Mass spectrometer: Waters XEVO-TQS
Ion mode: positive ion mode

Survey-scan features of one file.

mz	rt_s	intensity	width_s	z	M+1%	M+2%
120.150	427	4.2e6	117	-	-	-
216.989	428	7.3e6	19	-	-	-
216.925	428	6.2e6	50	-	-	-
217.245	428	5.4e6	12	-	-	-
120.086	428	4.2e6	42	-	-	-
217.053	429	6.8e6	31	-	-	-
217.181	429	6.6e6	12	-	-	-
256.993	429	3.9e6	14	-	-	-
147.288	431	6.3e6	136	-	-	-
217.309	431	4.4e6	18	-	-	-
173.850	433	4.3e6	158	-	-	-
301.092	433	3.9e6	11	-	-	-
226.654	434	4.4e6	127	-	-	-
189.915	435	4.3e6	65	-	-	-
288.931	435	4.1e6	80	-	-	-
74.898	436	1.3e7	241	-	-	-
139.095	436	4.0e6	148	-	-	-
121.238	437	4.2e6	28	-	-	-
163.673	438	8.1e6	99	-	-	-
120.086	438	4.0e6	33	-	-	-
288.355	439	7.7e6	85	-	-	-
279.202	439	6.5e6	123	-	-	-
278.754	441	7.3e6	64	-	-	-
287.715	441	6.6e6	61	-	-	-
288.547	441	5.3e6	74	-	-	-
226.782	441	4.6e6	100	-	-	-
226.590	441	4.2e6	7	-	-	-
289.123	441	4.1e6	19	-	-	-
328.806	442	1.5e7	11	-	-	-
328.678	442	1.5e7	10	-	-	-
99.028	442	1.1e7	23	-	-	-
278.946	442	7.0e6	120	-	-	-
330.727	442	5.7e6	13	-	-	-
250.720	442	4.9e6	18	-	-	-
331.110	442	4.7e6	10	-	-	-
326.246	442	4.2e6	10	-	-	-
329.318	442	4.1e6	12	-	-	-
326.886	443	1.8e7	10	-	-	-
326.822	443	1.6e7	10	-	-	-
328.870	443	1.6e7	11	-	-	-
328.550	443	1.5e7	10	-	-	-
328.486	443	1.5e7	11	-	-	-
326.566	443	1.5e7	10	-	-	-
326.438	443	1.4e7	10	-	-	-
326.502	443	1.3e7	14	-	-	-
329.062	443	1.2e7	12	-	-	-
328.358	443	1.2e7	10	-	-	-
98.708	443	1.1e7	24	-	-	-
326.374	443	1.1e7	10	-	-	-
98.644	443	1.1e7	20	-	-	-
329.190	443	1.1e7	12	-	-	-
328.294	443	8.1e6	10	-	-	-
98.452	443	7.9e6	28	-	-	-
329.254	443	6.6e6	10	-	-	-
149.976	443	6.4e6	123	-	-	-
330.662	443	6.1e6	10	-	-	-
330.854	443	5.8e6	15	-	-	-
330.790	443	5.8e6	10	-	-	-
331.047	443	5.2e6	11	-	-	-
327.334	443	5.0e6	9	-	-	-
250.848	443	5.0e6	12	-	-	-
330.342	443	4.8e6	5	-	-	-
330.406	443	4.6e6	6	-	-	-
250.400	443	4.5e6	10	-	-	-
250.464	443	4.4e6	13	-	-	-
330.278	443	3.9e6	7	-	-	-
326.950	444	1.8e7	12	-	-	-
326.694	444	1.6e7	11	-	-	-
328.742	444	1.5e7	12	-	-	-
328.934	444	1.4e7	12	-	-	-
327.014	444	1.4e7	13	-	-	-
328.614	444	1.4e7	10	-	-	-
327.078	444	1.3e7	11	-	-	-
328.998	444	1.3e7	12	-	-	-
99.092	444	1.2e7	17	-	-	-
98.836	444	1.2e7	36	-	-	-
98.772	444	1.2e7	19	-	-	-
329.126	444	1.1e7	13	-	-	-
98.900	444	1.1e7	22	-	-	-
98.964	444	1.1e7	23	-	-	-
99.156	444	1.1e7	19	-	-	-
98.516	444	9.1e6	24	-	-	-
146.520	444	9.0e6	160	-	-	-
288.227	444	8.7e6	53	-	-	-
327.206	444	7.4e6	14	-	-	-
327.270	444	7.2e6	8	-	-	-
98.388	444	6.1e6	37	-	-	-
99.220	444	6.0e6	27	-	-	-
330.982	444	5.7e6	13	-	-	-
330.919	444	5.3e6	14	-	-	-
330.598	444	5.3e6	11	-	-	-
330.470	444	5.2e6	14	-	-	-
330.534	444	5.1e6	11	-	-	-
250.656	444	4.6e6	10	-	-	-
147.352	444	4.5e6	10	-	-	-
251.040	444	4.2e6	16	-	-	-
120.534	444	3.9e6	73	-	-	-
326.758	445	1.7e7	10	-	-	-
326.630	445	1.4e7	15	-	-	-
98.580	445	8.9e6	23	-	-	-
326.310	445	8.7e6	13	-	-	-
327.142	445	8.4e6	15	-	-	-
328.230	445	4.3e6	9	-	-	-
348.648	445	4.3e6	6	-	-	-
328.422	446	1.2e7	12	-	-	-
75.090	446	1.1e7	185	-	-	-
287.843	446	6.8e6	72	-	-	-
250.784	446	6.0e6	15	-	-	-
250.976	446	5.5e6	12	-	-	-
149.528	446	4.4e6	9	-	-	-
288.995	446	4.3e6	73	-	-	-
250.592	446	4.3e6	15	-	-	-
173.786	446	4.3e6	9	-	-	-
288.035	447	7.9e6	56	-	-	-
250.912	447	5.2e6	23	-	-	-
251.104	447	4.2e6	7	-	-	-
279.138	448	6.3e6	95	-	-	-
279.074	449	6.8e6	97	-	-	-
278.818	449	6.6e6	106	-	-	-
176.538	450	4.8e6	31	-	-	-
175.002	451	9.6e6	233	-	-	-
287.971	451	8.0e6	56	-	-	-
287.907	451	7.9e6	72	-	-	-
288.419	451	7.4e6	87	-	-	-
288.611	451	5.0e6	106	-	-	-
172.826	451	4.1e6	23	-	-	-
173.530	451	3.9e6	33	-	-	-
288.163	452	8.1e6	66	-	-	-
288.099	452	7.6e6	41	-	-	-
278.690	452	7.2e6	70	-	-	-
229.918	452	4.9e6	59	-	-	-
161.305	452	4.2e6	26	-	-	-
219.102	453	1.3e8	13	-	-	-
229.982	453	5.9e6	58	-	-	-
139.031	453	5.6e6	140	-	-	-
120.022	453	4.1e6	131	-	-	-
288.867	453	3.9e6	37	-	-	-
218.846	454	1.3e8	13	-	-	-
218.910	454	1.3e8	13	-	-	-
218.974	454	1.3e8	13	-	-	-
219.038	454	1.3e8	13	-	-	-
219.166	454	1.3e8	13	-	-	-
218.782	454	1.3e8	13	-	-	-
219.230	454	1.3e8	13	-	-	-
219.998	454	3.2e7	9	-	-	-
240.671	454	1.4e7	8	-	-	-
240.735	454	1.3e7	10	-	-	-
278.626	454	7.6e6	60	-	-	-
220.574	454	6.1e6	12	-	-	-
119.702	454	4.8e6	39	-	-	-
220.766	454	4.1e6	8	-	-	-
221.086	454	4.0e6	6	-	-	-
218.654	455	1.3e8	11	-	-	-
219.294	455	1.3e8	12	-	-	-
219.486	455	6.7e7	8	-	-	-
220.190	455	3.2e7	9	-	-	-
219.806	455	3.0e7	9	-	-	-
220.318	455	2.7e7	9	-	-	-
219.678	455	2.5e7	9	-	-	-
220.382	455	2.1e7	9	-	-	-
240.863	455	1.7e7	7	-	-	-
241.119	455	1.4e7	9	-	-	-
240.927	455	1.4e7	9	-	-	-
240.543	455	1.2e7	8	-	-	-
220.446	455	1.2e7	10	-	-	-
241.247	455	1.1e7	9	-	-	-
241.375	455	9.8e6	8	-	-	-
277.026	455	9.5e6	10	-	-	-
276.962	455	8.5e6	9	-	-	-
276.898	455	8.3e6	13	-	-	-
240.479	455	8.2e6	9	-	-	-
276.834	455	8.0e6	11	-	-	-
277.090	455	7.8e6	10	-	-	-
277.346	455	7.6e6	9	-	-	-
276.770	455	7.3e6	10	-	-	-
277.218	455	7.1e6	13	-	-	-
276.642	455	7.1e6	10	-	-	-
276.706	455	6.9e6	15	-	-	-
287.651	455	6.8e6	60	-	-	-
277.410	455	5.8e6	8	-	-	-
276.578	455	5.4e6	8	-	-	-
241.439	455	4.6e6	7	-	-	-
230.366	455	4.1e6	31	-	-	-
218.717	456	1.3e8	12	-	-	-
218.590	456	1.3e8	10	-	-	-
219.358	456	1.3e8	10	-	-	-
219.422	456	1.1e8	9	-	-	-
218.525	456	1.0e8	9	-	-	-
219.550	456	4.1e7	9	-	-	-
218.461	456	3.7e7	10	-	-	-
220.126	456	3.4e7	10	-	-	-
219.934	456	3.2e7	9	-	-	-
219.614	456	3.2e7	9	-	-	-
219.870	456	3.1e7	9	-	-	-
220.254	456	3.0e7	8	-	-	-
220.062	456	2.9e7	9	-	-	-
219.742	456	2.7e7	9	-	-	-
240.799	456	1.6e7	9	-	-	-
240.607	456	1.6e7	8	-	-	-
240.991	456	1.4e7	10	-	-	-
